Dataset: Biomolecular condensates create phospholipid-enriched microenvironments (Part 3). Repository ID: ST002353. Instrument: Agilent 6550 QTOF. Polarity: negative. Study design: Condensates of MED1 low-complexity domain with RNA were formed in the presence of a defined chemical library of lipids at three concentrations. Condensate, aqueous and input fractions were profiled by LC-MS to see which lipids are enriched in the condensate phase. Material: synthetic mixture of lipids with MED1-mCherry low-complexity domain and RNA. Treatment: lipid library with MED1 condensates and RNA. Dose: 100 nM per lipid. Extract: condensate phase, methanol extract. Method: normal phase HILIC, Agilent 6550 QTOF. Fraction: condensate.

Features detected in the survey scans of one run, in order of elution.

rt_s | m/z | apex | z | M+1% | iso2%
551 | 333.032 | 1.8e4 | - | - | -
551 | 370.057 | 1.2e4 | - | - | -
551 | 418.075 | 1.1e4 | - | - | -
551 | 206.016 | 8.7e3 | - | - | -
551 | 738.983 | 8.4e3 | - | - | -
551 | 250.011 | 7.9e3 | - | - | -
551 | 317.124 | 7.8e3 | - | - | -
551 | 448.028 | 7.2e3 | - | - | -
551 | 332.888 | 6.9e3 | - | - | -
552 | 247.057 | 3.6e4 | - | - | -
552 | 454.000 | 2.6e4 | 1 | 42 | -
552 | 325.183 | 2.6e4 | - | - | -
552 | 265.146 | 1.9e4 | - | - | -
552 | 334.016 | 1.7e4 | - | - | -
552 | 272.887 | 1.6e4 | - | - | -
552 | 338.010 | 1.6e4 | - | - | -
552 | 419.032 | 1.6e4 | - | - | -
552 | 117.928 | 1.5e4 | - | - | -
552 | 116.035 | 1.5e4 | - | - | -
552 | 215.347 | 1.4e4 | 3 | 55 | -
552 | 359.011 | 1.3e4 | - | - | -
552 | 620.927 | 1.2e4 | - | - | -
552 | 546.954 | 1.2e4 | - | - | -
552 | 343.015 | 1.2e4 | - | - | -
552 | 358.054 | 1.1e4 | - | - | -
552 | 221.067 | 1.1e4 | - | - | -
552 | 195.139 | 1.0e4 | - | - | -
552 | 212.980 | 1.0e4 | - | - | -
552 | 209.015 | 9.8e3 | - | - | -
552 | 297.159 | 9.7e3 | - | - | -
552 | 61.018 | 9.0e3 | - | - | -
552 | 170.011 | 8.6e3 | - | - | -
552 | 224.022 | 8.0e3 | - | - | -
552 | 242.220 | 7.9e3 | - | - | -
552 | 221.021 | 7.2e3 | - | - | -
552 | 934.923 | 7.1e3 | - | - | -
552 | 139.014 | 6.7e3 | - | - | -
552 | 377.028 | 6.6e3 | - | - | -
552 | 524.043 | 6.4e3 | - | - | -
553 | 312.900 | 3.8e4 | - | - | -
553 | 186.974 | 3.7e4 | - | - | -
553 | 352.216 | 3.0e4 | - | - | -
553 | 350.915 | 2.5e4 | - | - | -
553 | 317.034 | 1.9e4 | - | - | -
553 | 290.005 | 1.6e4 | - | - | -
553 | 352.858 | 1.5e4 | - | - | -
553 | 258.921 | 1.4e4 | - | - | -
553 | 202.999 | 1.3e4 | - | - | -
553 | 335.901 | 1.2e4 | - | - | -
553 | 324.918 | 1.2e4 | - | - | -
553 | 396.865 | 1.1e4 | - | - | -
553 | 131.007 | 9.7e3 | - | - | -
553 | 349.920 | 9.3e3 | - | - | -
553 | 215.064 | 9.1e3 | - | - | -
553 | 202.946 | 9.0e3 | - | - | -
553 | 473.016 | 8.4e3 | - | - | -
553 | 208.023 | 8.2e3 | - | - | -
553 | 209.904 | 8.1e3 | - | - | -
553 | 248.022 | 8.0e3 | - | - | -
553 | 298.023 | 7.8e3 | - | - | -
553 | 139.999 | 7.7e3 | - | - | -
553 | 401.023 | 7.6e3 | - | - | -
553 | 201.113 | 7.3e3 | - | - | -
553 | 236.103 | 6.8e3 | - | - | -
554 | 483.135 | 3.9e4 | 1 | 31 | -
554 | 287.080 | 3.4e4 | - | - | -
554 | 427.218 | 3.0e4 | - | - | -
554 | 331.026 | 3.0e4 | - | - | -
554 | 254.885 | 2.5e4 | - | - | -
554 | 275.051 | 2.5e4 | - | - | -
554 | 208.934 | 2.1e4 | - | - | -
554 | 253.144 | 2.0e4 | - | - | -
554 | 345.042 | 2.0e4 | - | - | -
554 | 304.115 | 1.9e4 | - | - | -
554 | 441.106 | 1.8e4 | - | - | -
554 | 430.835 | 1.8e4 | - | - | -
554 | 474.842 | 1.4e4 | - | - | -
554 | 260.088 | 1.4e4 | - | - | -
554 | 260.957 | 1.3e4 | - | - | -
554 | 235.923 | 1.2e4 | - | - | -
554 | 306.908 | 1.2e4 | - | - | -
554 | 231.175 | 1.1e4 | - | - | -
554 | 352.050 | 1.1e4 | - | - | -
554 | 304.076 | 1.1e4 | - | - | -
554 | 201.051 | 1.0e4 | - | - | -
554 | 269.001 | 8.7e3 | - | - | -
554 | 332.024 | 8.7e3 | - | - | -
554 | 451.009 | 8.0e3 | - | - | -
554 | 187.997 | 7.7e3 | - | - | -
554 | 481.022 | 6.5e3 | - | - | -
555 | 419.173 | 2.0e4 | - | - | -
555 | 467.140 | 1.2e4 | - | - | -
555 | 210.931 | 1.0e4 | - | - | -
555 | 257.139 | 1.0e4 | - | - | -
555 | 508.047 | 9.4e3 | - | - | -
556 | 278.002 | 2.3e4 | - | - | -
556 | 156.003 | 2.2e4 | - | - | -
556 | 237.113 | 1.5e4 | - | - | -
557 | 229.072 | 3.0e4 | - | - | -
557 | 157.004 | 1.7e4 | - | - | -
